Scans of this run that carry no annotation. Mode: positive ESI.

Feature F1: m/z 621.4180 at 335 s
peaks:
- mz: 621.415
  height: 1.00
- mz: 168.992
  height: 0.14
- mz: 479.087
  height: 0.12
- mz: 348.956
  height: 0.12
- mz: 418.792
  height: 0.12
- mz: 418.146
  height: 0.12
- mz: 359.201
  height: 0.12
- mz: 188.989
  height: 0.11
- mz: 273.922
  height: 0.11
- mz: 442.879
  height: 0.11
- mz: 489.002
  height: 0.11
- mz: 354.855
  height: 0.11
- mz: 395.656
  height: 0.11
- mz: 424.224
  height: 0.11
- mz: 183.009
  height: 0.10
- mz: 402.897
  height: 0.10
- mz: 431.156
  height: 0.10
- mz: 455.989
  height: 0.10
- mz: 415.978
  height: 0.10
- mz: 540.017
  height: 0.10
- mz: 619.340
  height: 0.10
- mz: 242.990
  height: 0.10
- mz: 336.936
  height: 0.10
- mz: 376.020
  height: 0.10
- mz: 457.055
  height: 0.10
- mz: 213.051
  height: 0.09
- mz: 244.126
  height: 0.09
- mz: 333.076
  height: 0.09

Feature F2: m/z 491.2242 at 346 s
peaks:
- mz: 491.221
  height: 1.00
- mz: 391.341
  height: 0.15
- mz: 202.968
  height: 0.14
- mz: 243.092
  height: 0.13
- mz: 257.033
  height: 0.13
- mz: 149.016
  height: 0.13
- mz: 154.084
  height: 0.12
- mz: 328.971
  height: 0.12
- mz: 241.165
  height: 0.12
- mz: 330.003
  height: 0.12
- mz: 435.160
  height: 0.12
- mz: 177.018
  height: 0.12
- mz: 184.944
  height: 0.11
- mz: 314.946
  height: 0.11
- mz: 269.055
  height: 0.11
- mz: 167.020
  height: 0.10
- mz: 341.223
  height: 0.10
- mz: 335.020
  height: 0.10
- mz: 337.754
  height: 0.10
- mz: 207.047
  height: 0.10
- mz: 231.064
  height: 0.10
- mz: 244.157
  height: 0.10
- mz: 364.100
  height: 0.10
- mz: 437.220
  height: 0.10
- mz: 324.228
  height: 0.09
- mz: 342.071
  height: 0.09
- mz: 266.923
  height: 0.09
- mz: 207.101
  height: 0.09

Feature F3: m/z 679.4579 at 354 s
peaks:
- mz: 679.459
  height: 1.00
- mz: 363.206
  height: 0.13
- mz: 223.037
  height: 0.10
- mz: 518.994
  height: 0.10
- mz: 133.081
  height: 0.10
- mz: 120.080
  height: 0.09
- mz: 296.995
  height: 0.09
- mz: 558.244
  height: 0.08
- mz: 292.215
  height: 0.08
- mz: 173.120
  height: 0.08
- mz: 402.323
  height: 0.08
- mz: 612.699
  height: 0.08
- mz: 235.970
  height: 0.08
- mz: 334.965
  height: 0.08
- mz: 590.360
  height: 0.08
- mz: 229.155
  height: 0.08
- mz: 590.495
  height: 0.08
- mz: 327.084
  height: 0.08
- mz: 503.545
  height: 0.08
- mz: 368.892
  height: 0.07
- mz: 518.319
  height: 0.07
- mz: 367.016
  height: 0.07
- mz: 423.340
  height: 0.07
- mz: 532.036
  height: 0.07
- mz: 396.894
  height: 0.07
- mz: 487.166
  height: 0.07
- mz: 289.131
  height: 0.07
- mz: 492.230
  height: 0.07

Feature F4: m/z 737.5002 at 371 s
peaks:
- mz: 737.503
  height: 1.00
- mz: 437.191
  height: 0.22
- mz: 543.793
  height: 0.20
- mz: 673.742
  height: 0.19
- mz: 226.108
  height: 0.16
- mz: 438.202
  height: 0.15
- mz: 483.252
  height: 0.15
- mz: 368.873
  height: 0.14
- mz: 543.983
  height: 0.14
- mz: 574.218
  height: 0.14
- mz: 327.987
  height: 0.13
- mz: 558.099
  height: 0.13
- mz: 372.186
  height: 0.13
- mz: 450.378
  height: 0.13
- mz: 333.170
  height: 0.13
- mz: 494.269
  height: 0.13
- mz: 643.988
  height: 0.13
- mz: 291.213
  height: 0.12
- mz: 544.187
  height: 0.12
- mz: 732.380
  height: 0.12
- mz: 167.900
  height: 0.12
- mz: 354.180
  height: 0.12
- mz: 565.274
  height: 0.12
- mz: 664.317
  height: 0.12
- mz: 226.022
  height: 0.12
- mz: 272.070
  height: 0.12
- mz: 442.498
  height: 0.12
- mz: 572.277
  height: 0.12

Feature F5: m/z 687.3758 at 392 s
peaks:
- mz: 409.189
  height: 1.00
- mz: 335.149
  height: 0.25
- mz: 410.191
  height: 0.24
- mz: 353.158
  height: 0.13
- mz: 596.331
  height: 0.08
- mz: 317.140
  height: 0.08
- mz: 226.120
  height: 0.05
- mz: 595.340
  height: 0.05
- mz: 539.272
  height: 0.04
- mz: 314.960
  height: 0.04
- mz: 337.074
  height: 0.04
- mz: 362.138
  height: 0.04

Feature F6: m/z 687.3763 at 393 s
peaks:
- mz: 409.189
  height: 1.00
- mz: 335.151
  height: 0.28
- mz: 410.192
  height: 0.26
- mz: 353.164
  height: 0.14
- mz: 413.263
  height: 0.08
- mz: 323.160
  height: 0.07
- mz: 317.141
  height: 0.06
- mz: 411.247
  height: 0.06
- mz: 685.428
  height: 0.06
- mz: 335.190
  height: 0.05
- mz: 577.075
  height: 0.05
- mz: 338.152
  height: 0.05
- mz: 172.115
  height: 0.05
- mz: 372.831
  height: 0.05
- mz: 595.328
  height: 0.05
- mz: 621.850
  height: 0.05
- mz: 132.099
  height: 0.05
- mz: 322.670
  height: 0.05
- mz: 411.187
  height: 0.04
- mz: 298.168
  height: 0.04
- mz: 596.393
  height: 0.04
- mz: 571.173
  height: 0.04
- mz: 630.356
  height: 0.04

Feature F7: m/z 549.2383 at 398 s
peaks:
- mz: 475.201
  height: 1.00
- mz: 476.204
  height: 0.53
- mz: 437.184
  height: 0.35
- mz: 493.213
  height: 0.30
- mz: 458.194
  height: 0.30
- mz: 457.185
  height: 0.24
- mz: 477.204
  height: 0.24
- mz: 286.035
  height: 0.21
- mz: 401.165
  height: 0.20
- mz: 110.097
  height: 0.18
- mz: 207.216
  height: 0.18
- mz: 454.991
  height: 0.17
- mz: 351.913
  height: 0.17
- mz: 275.094
  height: 0.17
- mz: 347.212
  height: 0.16
- mz: 335.048
  height: 0.16
- mz: 192.134
  height: 0.15
- mz: 149.020
  height: 0.15
- mz: 224.914
  height: 0.15
- mz: 419.183
  height: 0.15
- mz: 430.169
  height: 0.14
- mz: 493.268
  height: 0.14
- mz: 403.243
  height: 0.14
- mz: 468.012
  height: 0.13
- mz: 168.976
  height: 0.13
- mz: 357.180
  height: 0.13
- mz: 371.163
  height: 0.13
- mz: 469.148
  height: 0.13

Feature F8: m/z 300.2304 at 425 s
peaks:
- mz: 300.229
  height: 1.00
- mz: 159.066
  height: 0.43
- mz: 172.078
  height: 0.29
- mz: 160.073
  height: 0.26
- mz: 173.078
  height: 0.17
- mz: 111.080
  height: 0.15
- mz: 184.074
  height: 0.14
- mz: 76.974
  height: 0.13
- mz: 60.024
  height: 0.13
- mz: 242.148
  height: 0.13
- mz: 118.941
  height: 0.12
- mz: 186.086
  height: 0.12
- mz: 178.043
  height: 0.12
- mz: 96.990
  height: 0.11
- mz: 266.112
  height: 0.10
- mz: 177.045
  height: 0.10
- mz: 199.101
  height: 0.09
- mz: 282.266
  height: 0.09
- mz: 285.139
  height: 0.09
- mz: 174.105
  height: 0.09
- mz: 242.857
  height: 0.09
- mz: 131.002
  height: 0.07
- mz: 298.219
  height: 0.07
- mz: 145.050
  height: 0.07
- mz: 258.942
  height: 0.05

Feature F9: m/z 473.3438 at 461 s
peaks:
- mz: 473.343
  height: 1.00
- mz: 136.070
  height: 0.11
- mz: 193.854
  height: 0.11
- mz: 177.164
  height: 0.11
- mz: 282.076
  height: 0.11
- mz: 254.033
  height: 0.10
- mz: 126.069
  height: 0.10
- mz: 135.079
  height: 0.10
- mz: 137.819
  height: 0.10
- mz: 149.096
  height: 0.09
- mz: 209.117
  height: 0.09
- mz: 246.995
  height: 0.09
- mz: 262.979
  height: 0.09
- mz: 172.125
  height: 0.09
- mz: 223.096
  height: 0.08
- mz: 208.867
  height: 0.08
- mz: 381.265
  height: 0.07
- mz: 433.135
  height: 0.07
- mz: 279.910
  height: 0.07
- mz: 330.234
  height: 0.07
- mz: 413.282
  height: 0.07
- mz: 193.053
  height: 0.07
- mz: 430.297
  height: 0.07
- mz: 305.076
  height: 0.07
- mz: 413.213
  height: 0.06
- mz: 383.243
  height: 0.06
- mz: 328.012
  height: 0.06
- mz: 443.381
  height: 0.06

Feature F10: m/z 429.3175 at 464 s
peaks:
- mz: 429.317
  height: 1.00
- mz: 343.227
  height: 0.14
- mz: 335.078
  height: 0.13
- mz: 337.203
  height: 0.12
- mz: 241.963
  height: 0.12
- mz: 139.977
  height: 0.11
- mz: 176.081
  height: 0.11
- mz: 240.906
  height: 0.11
- mz: 185.185
  height: 0.11
- mz: 179.087
  height: 0.11
- mz: 185.091
  height: 0.10
- mz: 145.065
  height: 0.10
- mz: 324.327
  height: 0.10
- mz: 427.297
  height: 0.10
- mz: 197.919
  height: 0.09
- mz: 262.885
  height: 0.09
- mz: 399.266
  height: 0.09
- mz: 198.939
  height: 0.09
- mz: 316.112
  height: 0.09
- mz: 131.009
  height: 0.09
- mz: 372.148
  height: 0.08
- mz: 374.160
  height: 0.08
- mz: 202.105
  height: 0.08
- mz: 215.178
  height: 0.08
- mz: 226.877
  height: 0.08
- mz: 353.187
  height: 0.08
- mz: 340.951
  height: 0.07
- mz: 235.970
  height: 0.07

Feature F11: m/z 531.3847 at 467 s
peaks:
- mz: 531.387
  height: 1.00
- mz: 441.232
  height: 0.15
- mz: 179.140
  height: 0.13
- mz: 365.178
  height: 0.13
- mz: 393.188
  height: 0.13
- mz: 140.071
  height: 0.13
- mz: 319.201
  height: 0.12
- mz: 204.069
  height: 0.12
- mz: 167.105
  height: 0.11
- mz: 100.078
  height: 0.11
- mz: 511.246
  height: 0.11
- mz: 185.009
  height: 0.11
- mz: 220.131
  height: 0.10
- mz: 218.097
  height: 0.10
- mz: 343.131
  height: 0.10
- mz: 202.122
  height: 0.10
- mz: 211.091
  height: 0.10
- mz: 499.462
  height: 0.10
- mz: 123.129
  height: 0.09
- mz: 178.962
  height: 0.09
- mz: 473.270
  height: 0.09
- mz: 157.086
  height: 0.09
- mz: 264.270
  height: 0.09
- mz: 438.176
  height: 0.09
- mz: 149.020
  height: 0.08
- mz: 279.132
  height: 0.08
- mz: 453.306
  height: 0.08
- mz: 203.181
  height: 0.08

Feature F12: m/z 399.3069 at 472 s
peaks:
- mz: 399.306
  height: 1.00
- mz: 288.235
  height: 0.19
- mz: 92.058
  height: 0.16
- mz: 106.053
  height: 0.15
- mz: 121.027
  height: 0.14
- mz: 310.229
  height: 0.13
- mz: 356.230
  height: 0.13
- mz: 296.290
  height: 0.13
- mz: 358.139
  height: 0.12
- mz: 249.899
  height: 0.11
- mz: 364.134
  height: 0.11
- mz: 283.259
  height: 0.10
- mz: 391.829
  height: 0.10
- mz: 379.164
  height: 0.08
- mz: 376.263
  height: 0.08
- mz: 396.439
  height: 0.07

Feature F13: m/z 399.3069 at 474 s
peaks:
- mz: 399.308
  height: 1.00
- mz: 202.912
  height: 0.10
- mz: 341.355
  height: 0.10
- mz: 203.107
  height: 0.10
- mz: 237.049
  height: 0.10
- mz: 345.843
  height: 0.09
- mz: 211.100
  height: 0.09
- mz: 205.018
  height: 0.08
- mz: 304.254
  height: 0.08
- mz: 97.066
  height: 0.08
- mz: 254.791
  height: 0.08
- mz: 163.148
  height: 0.08
- mz: 285.115
  height: 0.08
- mz: 342.156
  height: 0.08
- mz: 296.286
  height: 0.07
- mz: 137.052
  height: 0.07
- mz: 278.073
  height: 0.07
- mz: 283.255
  height: 0.07
- mz: 288.245
  height: 0.07
- mz: 343.319
  height: 0.07
- mz: 319.172
  height: 0.06
- mz: 357.210
  height: 0.06
- mz: 292.908
  height: 0.05
- mz: 397.254
  height: 0.05
- mz: 317.201
  height: 0.05

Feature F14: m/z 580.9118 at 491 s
peaks:
- mz: 175.132
  height: 1.00
- mz: 186.125
  height: 0.94
- mz: 117.095
  height: 0.78
- mz: 176.065
  height: 0.69
- mz: 389.250
  height: 0.69
- mz: 313.220
  height: 0.56
- mz: 339.254
  height: 0.55
- mz: 152.143
  height: 0.54
- mz: 108.088
  height: 0.54
- mz: 215.165
  height: 0.54
- mz: 121.060
  height: 0.53
- mz: 407.455
  height: 0.53
- mz: 244.160
  height: 0.50
- mz: 374.006
  height: 0.50
- mz: 344.801
  height: 0.49
- mz: 395.932
  height: 0.47
- mz: 175.032
  height: 0.46
- mz: 429.193
  height: 0.46
- mz: 518.247
  height: 0.46
- mz: 244.119
  height: 0.46
- mz: 448.182
  height: 0.46
- mz: 362.210
  height: 0.45
- mz: 273.182
  height: 0.44
- mz: 504.112
  height: 0.44
- mz: 197.120
  height: 0.42
- mz: 431.081
  height: 0.42
- mz: 470.873
  height: 0.41
- mz: 427.190
  height: 0.40

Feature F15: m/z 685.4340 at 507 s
peaks:
- mz: 353.265
  height: 1.00
- mz: 685.435
  height: 0.95
- mz: 354.269
  height: 0.19
- mz: 355.268
  height: 0.07
- mz: 682.450
  height: 0.05
- mz: 263.218
  height: 0.05
- mz: 355.133
  height: 0.05
- mz: 608.378
  height: 0.05
- mz: 349.785
  height: 0.04
- mz: 591.535
  height: 0.04
- mz: 315.289
  height: 0.04
- mz: 237.151
  height: 0.04
- mz: 255.229
  height: 0.04
- mz: 356.265
  height: 0.04
- mz: 523.274
  height: 0.04
- mz: 198.970
  height: 0.04
- mz: 587.056
  height: 0.04
- mz: 671.016
  height: 0.04

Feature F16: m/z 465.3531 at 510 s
peaks:
- mz: 465.353
  height: 1.00
- mz: 463.324
  height: 0.09
- mz: 102.084
  height: 0.08
- mz: 123.116
  height: 0.08
- mz: 368.350
  height: 0.07
- mz: 210.004
  height: 0.07
- mz: 198.857
  height: 0.07
- mz: 252.009
  height: 0.07
- mz: 438.863
  height: 0.07
- mz: 382.438
  height: 0.06
- mz: 285.263
  height: 0.06
- mz: 135.003
  height: 0.06
- mz: 376.216
  height: 0.06
- mz: 353.227
  height: 0.06
- mz: 266.212
  height: 0.06
- mz: 299.105
  height: 0.06
- mz: 283.141
  height: 0.05
- mz: 293.211
  height: 0.05
- mz: 311.095
  height: 0.05
- mz: 453.746
  height: 0.05
- mz: 125.000
  height: 0.05
- mz: 209.114
  height: 0.05
- mz: 312.095
  height: 0.05
- mz: 379.311
  height: 0.04
- mz: 269.058
  height: 0.04
- mz: 369.128
  height: 0.04
- mz: 371.094
  height: 0.04
- mz: 355.240
  height: 0.03

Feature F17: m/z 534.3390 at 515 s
peaks:
- mz: 534.339
  height: 1.00
- mz: 422.215
  height: 0.38
- mz: 374.726
  height: 0.17
- mz: 302.098
  height: 0.16
- mz: 478.289
  height: 0.16
- mz: 285.166
  height: 0.16
- mz: 352.097
  height: 0.16
- mz: 104.135
  height: 0.15
- mz: 263.189
  height: 0.15
- mz: 351.169
  height: 0.14
- mz: 466.204
  height: 0.14
- mz: 314.118
  height: 0.14
- mz: 212.193
  height: 0.13
- mz: 300.197
  height: 0.13
- mz: 423.216
  height: 0.13
- mz: 290.159
  height: 0.13
- mz: 193.126
  height: 0.13
- mz: 475.903
  height: 0.13
- mz: 112.995
  height: 0.12
- mz: 323.249
  height: 0.12
- mz: 167.069
  height: 0.12
- mz: 532.311
  height: 0.12
- mz: 352.366
  height: 0.12
- mz: 363.162
  height: 0.11
- mz: 231.077
  height: 0.11
- mz: 283.276
  height: 0.11
- mz: 481.183
  height: 0.11
- mz: 381.223
  height: 0.11

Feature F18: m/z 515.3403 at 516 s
peaks:
- mz: 186.093
  height: 1.00
- mz: 107.970
  height: 0.96
- mz: 227.060
  height: 0.90
- mz: 272.077
  height: 0.86
- mz: 252.881
  height: 0.83
- mz: 312.109
  height: 0.83
- mz: 127.040
  height: 0.75
- mz: 312.222
  height: 0.73
- mz: 215.099
  height: 0.71
- mz: 419.224
  height: 0.71
- mz: 235.083
  height: 0.69
- mz: 497.297
  height: 0.69
- mz: 195.183
  height: 0.68
- mz: 475.301
  height: 0.68
- mz: 284.824
  height: 0.66
- mz: 283.189
  height: 0.65
- mz: 448.793
  height: 0.64
- mz: 449.522
  height: 0.64
- mz: 353.228
  height: 0.62
- mz: 326.161
  height: 0.61
- mz: 437.291
  height: 0.61
- mz: 215.134
  height: 0.60
- mz: 493.280
  height: 0.60
- mz: 201.129
  height: 0.58
- mz: 227.168
  height: 0.58
- mz: 240.228
  height: 0.57
- mz: 242.851
  height: 0.57
- mz: 256.272
  height: 0.57

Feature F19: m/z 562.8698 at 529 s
peaks:
- mz: 562.867
  height: 1.00
- mz: 561.332
  height: 0.39
- mz: 133.085
  height: 0.32
- mz: 134.089
  height: 0.32
- mz: 144.077
  height: 0.32
- mz: 477.978
  height: 0.32
- mz: 504.320
  height: 0.26
- mz: 335.196
  height: 0.22
- mz: 355.705
  height: 0.22
- mz: 473.373
  height: 0.22
- mz: 561.009
  height: 0.21
- mz: 389.220
  height: 0.21
- mz: 89.063
  height: 0.20
- mz: 551.874
  height: 0.20
- mz: 192.967
  height: 0.20
- mz: 254.140
  height: 0.20
- mz: 309.176
  height: 0.20
- mz: 559.383
  height: 0.20
- mz: 199.126
  height: 0.20
- mz: 166.089
  height: 0.19
- mz: 342.763
  height: 0.18
- mz: 388.860
  height: 0.18
- mz: 457.309
  height: 0.18
- mz: 137.020
  height: 0.18
- mz: 178.906
  height: 0.17
- mz: 194.120
  height: 0.17
- mz: 249.883
  height: 0.17
- mz: 315.165
  height: 0.17

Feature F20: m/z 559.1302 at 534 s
peaks:
- mz: 559.132
  height: 1.00
- mz: 223.059
  height: 0.14
- mz: 357.064
  height: 0.12
- mz: 313.274
  height: 0.11
- mz: 184.216
  height: 0.10
- mz: 301.226
  height: 0.10
- mz: 345.973
  height: 0.10
- mz: 387.811
  height: 0.10
- mz: 124.084
  height: 0.09
- mz: 158.095
  height: 0.09
- mz: 166.089
  height: 0.09
- mz: 461.555
  height: 0.09
- mz: 329.191
  height: 0.09
- mz: 372.141
  height: 0.09
- mz: 157.107
  height: 0.09
- mz: 557.555
  height: 0.09
- mz: 175.040
  height: 0.08
- mz: 471.141
  height: 0.08
- mz: 538.858
  height: 0.08
- mz: 279.179
  height: 0.08
- mz: 358.065
  height: 0.08
- mz: 282.056
  height: 0.08
- mz: 287.002
  height: 0.08
- mz: 117.093
  height: 0.07
- mz: 333.272
  height: 0.07
- mz: 351.784
  height: 0.07
- mz: 297.150
  height: 0.07
- mz: 419.769
  height: 0.07

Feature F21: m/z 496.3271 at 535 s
peaks:
- mz: 496.330
  height: 1.00
- mz: 188.100
  height: 0.26
- mz: 335.219
  height: 0.25
- mz: 210.116
  height: 0.18
- mz: 337.251
  height: 0.18
- mz: 383.267
  height: 0.17
- mz: 221.142
  height: 0.16
- mz: 222.159
  height: 0.16
- mz: 412.321
  height: 0.16
- mz: 177.103
  height: 0.16
- mz: 281.185
  height: 0.15
- mz: 203.122
  height: 0.15
- mz: 227.054
  height: 0.15
- mz: 236.133
  height: 0.15
- mz: 347.165
  height: 0.14
- mz: 494.270
  height: 0.14
- mz: 252.123
  height: 0.14
- mz: 157.085
  height: 0.14
- mz: 327.286
  height: 0.14
- mz: 283.253
  height: 0.14
- mz: 340.419
  height: 0.13
- mz: 450.218
  height: 0.13
- mz: 455.022
  height: 0.13
- mz: 133.082
  height: 0.13
- mz: 409.890
  height: 0.13
- mz: 166.087
  height: 0.13
- mz: 197.084
  height: 0.13
- mz: 253.179
  height: 0.12

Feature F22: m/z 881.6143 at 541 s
peaks:
- mz: 881.615
  height: 1.00
- mz: 879.087
  height: 0.20
- mz: 242.848
  height: 0.17
- mz: 637.298
  height: 0.16
- mz: 217.103
  height: 0.15
- mz: 219.085
  height: 0.15
- mz: 278.133
  height: 0.15
- mz: 580.547
  height: 0.15
- mz: 184.032
  height: 0.14
- mz: 699.683
  height: 0.14
- mz: 269.133
  height: 0.14
- mz: 635.372
  height: 0.14
- mz: 135.100
  height: 0.13
- mz: 230.998
  height: 0.13
- mz: 531.334
  height: 0.13
- mz: 137.055
  height: 0.13
- mz: 424.716
  height: 0.13
- mz: 526.283
  height: 0.13
- mz: 655.411
  height: 0.12
- mz: 879.583
  height: 0.12
- mz: 133.092
  height: 0.12
- mz: 134.090
  height: 0.12
- mz: 437.769
  height: 0.12
- mz: 687.443
  height: 0.12
- mz: 877.732
  height: 0.12
- mz: 878.509
  height: 0.12
- mz: 161.118
  height: 0.12
- mz: 196.866
  height: 0.12

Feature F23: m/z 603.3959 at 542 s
peaks:
- mz: 603.398
  height: 1.00
- mz: 409.262
  height: 0.24
- mz: 543.379
  height: 0.21
- mz: 325.208
  height: 0.16
- mz: 279.208
  height: 0.13
- mz: 491.278
  height: 0.12
- mz: 108.091
  height: 0.11
- mz: 247.170
  height: 0.10
- mz: 177.137
  height: 0.10
- mz: 95.090
  height: 0.10
- mz: 394.214
  height: 0.10
- mz: 435.214
  height: 0.10
- mz: 151.078
  height: 0.10
- mz: 274.149
  height: 0.10
- mz: 148.114
  height: 0.09
- mz: 493.296
  height: 0.09
- mz: 242.854
  height: 0.09
- mz: 370.000
  height: 0.09
- mz: 600.464
  height: 0.09
- mz: 252.259
  height: 0.09
- mz: 474.287
  height: 0.09
- mz: 522.385
  height: 0.09
- mz: 413.298
  height: 0.09
- mz: 259.137
  height: 0.09
- mz: 277.153
  height: 0.08
- mz: 295.189
  height: 0.08
- mz: 331.177
  height: 0.08
- mz: 390.194
  height: 0.08

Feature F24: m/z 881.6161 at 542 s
peaks:
- mz: 881.618
  height: 1.00
- mz: 877.685
  height: 0.20
- mz: 309.114
  height: 0.15
- mz: 878.710
  height: 0.14
- mz: 217.139
  height: 0.13
- mz: 405.186
  height: 0.13
- mz: 277.129
  height: 0.13
- mz: 464.176
  height: 0.13
- mz: 505.322
  height: 0.12
- mz: 285.837
  height: 0.12
- mz: 578.524
  height: 0.12
- mz: 444.281
  height: 0.12
- mz: 575.510
  height: 0.11
- mz: 217.102
  height: 0.11
- mz: 734.323
  height: 0.11
- mz: 164.008
  height: 0.11
- mz: 301.151
  height: 0.11
- mz: 877.626
  height: 0.10
- mz: 204.134
  height: 0.10
- mz: 221.170
  height: 0.10
- mz: 328.826
  height: 0.10
- mz: 394.158
  height: 0.10
- mz: 404.199
  height: 0.10
- mz: 546.387
  height: 0.10
- mz: 464.236
  height: 0.10
- mz: 301.113
  height: 0.10
- mz: 499.365
  height: 0.09
- mz: 162.905
  height: 0.09

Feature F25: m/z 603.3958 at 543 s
peaks:
- mz: 603.395
  height: 1.00
- mz: 543.374
  height: 0.33
- mz: 410.272
  height: 0.20
- mz: 409.271
  height: 0.19
- mz: 491.274
  height: 0.19
- mz: 361.210
  height: 0.18
- mz: 334.121
  height: 0.17
- mz: 431.248
  height: 0.17
- mz: 387.261
  height: 0.16
- mz: 544.379
  height: 0.15
- mz: 162.905
  height: 0.15
- mz: 351.127
  height: 0.15
- mz: 326.215
  height: 0.15
- mz: 335.220
  height: 0.14
- mz: 110.103
  height: 0.13
- mz: 286.083
  height: 0.13
- mz: 253.134
  height: 0.13
- mz: 327.285
  height: 0.13
- mz: 459.353
  height: 0.12
- mz: 86.096
  height: 0.12
- mz: 105.036
  height: 0.12
- mz: 271.205
  height: 0.12
- mz: 438.224
  height: 0.12
- mz: 247.128
  height: 0.12
- mz: 344.240
  height: 0.12
- mz: 390.196
  height: 0.12
- mz: 492.267
  height: 0.12
- mz: 325.209
  height: 0.12

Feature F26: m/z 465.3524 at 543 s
peaks:
- mz: 465.349
  height: 1.00
- mz: 306.210
  height: 0.25
- mz: 190.121
  height: 0.24
- mz: 191.106
  height: 0.23
- mz: 404.235
  height: 0.18
- mz: 99.023
  height: 0.16
- mz: 204.137
  height: 0.16
- mz: 250.144
  height: 0.16
- mz: 242.957
  height: 0.15
- mz: 192.115
  height: 0.15
- mz: 149.096
  height: 0.14
- mz: 353.225
  height: 0.14
- mz: 192.070
  height: 0.13
- mz: 381.238
  height: 0.13
- mz: 198.967
  height: 0.13
- mz: 117.090
  height: 0.12
- mz: 122.983
  height: 0.12
- mz: 307.236
  height: 0.12
- mz: 331.065
  height: 0.12
- mz: 147.088
  height: 0.12
- mz: 209.109
  height: 0.12
- mz: 322.056
  height: 0.12
- mz: 251.152
  height: 0.12
- mz: 180.062
  height: 0.11
- mz: 329.050
  height: 0.11
- mz: 99.110
  height: 0.11
- mz: 341.256
  height: 0.11
- mz: 378.309
  height: 0.11

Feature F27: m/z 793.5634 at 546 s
peaks:
- mz: 793.563
  height: 1.00
- mz: 607.385
  height: 0.11
- mz: 467.166
  height: 0.10
- mz: 492.794
  height: 0.10
- mz: 316.974
  height: 0.10
- mz: 130.159
  height: 0.10
- mz: 747.499
  height: 0.10
- mz: 125.069
  height: 0.09
- mz: 131.116
  height: 0.09
- mz: 157.124
  height: 0.09
- mz: 433.015
  height: 0.09
- mz: 99.080
  height: 0.09
- mz: 341.204
  height: 0.09
- mz: 285.132
  height: 0.09
- mz: 371.167
  height: 0.09
- mz: 195.002
  height: 0.08
- mz: 140.071
  height: 0.08
- mz: 496.273
  height: 0.08
- mz: 407.334
  height: 0.08
- mz: 360.319
  height: 0.08
- mz: 509.002
  height: 0.08
- mz: 211.155
  height: 0.08
- mz: 364.199
  height: 0.08
- mz: 443.243
  height: 0.08
- mz: 132.104
  height: 0.07
- mz: 338.101
  height: 0.07
- mz: 453.882
  height: 0.07
- mz: 694.707
  height: 0.07

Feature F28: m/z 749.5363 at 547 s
peaks:
- mz: 749.540
  height: 1.00
- mz: 254.141
  height: 0.09
- mz: 198.863
  height: 0.07
- mz: 411.144
  height: 0.07
- mz: 745.604
  height: 0.06
- mz: 366.140
  height: 0.06
- mz: 383.181
  height: 0.06
- mz: 242.845
  height: 0.06
- mz: 335.227
  height: 0.06
- mz: 563.361
  height: 0.06
- mz: 571.311
  height: 0.06
- mz: 406.324
  height: 0.06
- mz: 535.430
  height: 0.06
- mz: 141.969
  height: 0.06
- mz: 319.208
  height: 0.06
- mz: 375.831
  height: 0.06
- mz: 519.102
  height: 0.06
- mz: 551.314
  height: 0.06
- mz: 563.465
  height: 0.06
- mz: 133.086
  height: 0.06
- mz: 637.409
  height: 0.06
- mz: 746.558
  height: 0.06
- mz: 255.146
  height: 0.05
- mz: 496.269
  height: 0.05
- mz: 745.967
  height: 0.05
- mz: 736.372
  height: 0.05
- mz: 717.405
  height: 0.05
- mz: 281.105
  height: 0.05

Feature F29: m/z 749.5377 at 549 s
peaks:
- mz: 749.533
  height: 1.00
- mz: 746.563
  height: 0.28
- mz: 411.115
  height: 0.24
- mz: 485.352
  height: 0.21
- mz: 84.081
  height: 0.18
- mz: 747.567
  height: 0.17
- mz: 747.503
  height: 0.16
- mz: 118.097
  height: 0.15
- mz: 213.208
  height: 0.15
- mz: 398.196
  height: 0.15
- mz: 496.274
  height: 0.15
- mz: 133.088
  height: 0.14
- mz: 207.119
  height: 0.14
- mz: 711.958
  height: 0.14
- mz: 431.168
  height: 0.13
- mz: 217.109
  height: 0.13
- mz: 267.993
  height: 0.13
- mz: 111.115
  height: 0.12
- mz: 166.089
  height: 0.12
- mz: 659.157
  height: 0.12
- mz: 685.516
  height: 0.12
- mz: 89.060
  height: 0.12
- mz: 209.084
  height: 0.12
- mz: 167.983
  height: 0.12
- mz: 196.864
  height: 0.12
- mz: 445.279
  height: 0.12
- mz: 747.668
  height: 0.12
- mz: 747.439
  height: 0.12

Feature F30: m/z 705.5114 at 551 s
peaks:
- mz: 705.509
  height: 1.00
- mz: 565.516
  height: 0.11
- mz: 551.330
  height: 0.09
- mz: 703.438
  height: 0.08
- mz: 265.099
  height: 0.08
- mz: 266.109
  height: 0.07
- mz: 217.080
  height: 0.07
- mz: 608.396
  height: 0.07
- mz: 563.501
  height: 0.06
- mz: 643.435
  height: 0.06
- mz: 118.089
  height: 0.06
- mz: 475.305
  height: 0.06
- mz: 283.114
  height: 0.06
- mz: 286.177
  height: 0.05
- mz: 349.201
  height: 0.05
- mz: 583.425
  height: 0.05
- mz: 663.441
  height: 0.05
- mz: 264.115
  height: 0.05
- mz: 472.259
  height: 0.05
- mz: 703.554
  height: 0.05
- mz: 115.075
  height: 0.05
- mz: 495.291
  height: 0.05
- mz: 99.112
  height: 0.05
- mz: 703.628
  height: 0.05
- mz: 147.117
  height: 0.04
- mz: 277.219
  height: 0.04
- mz: 537.267
  height: 0.04
- mz: 132.101
  height: 0.04

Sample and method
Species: Pseudomonas aeruginosa
Mass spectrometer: maXis
Preparation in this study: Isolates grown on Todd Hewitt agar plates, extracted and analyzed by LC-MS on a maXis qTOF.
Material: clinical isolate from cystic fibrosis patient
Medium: Todd Hewitt agar
Study: CF Strains Todd Hewitt Agar
Tags: Cystic fibrosis, bacterial isolates
Accession: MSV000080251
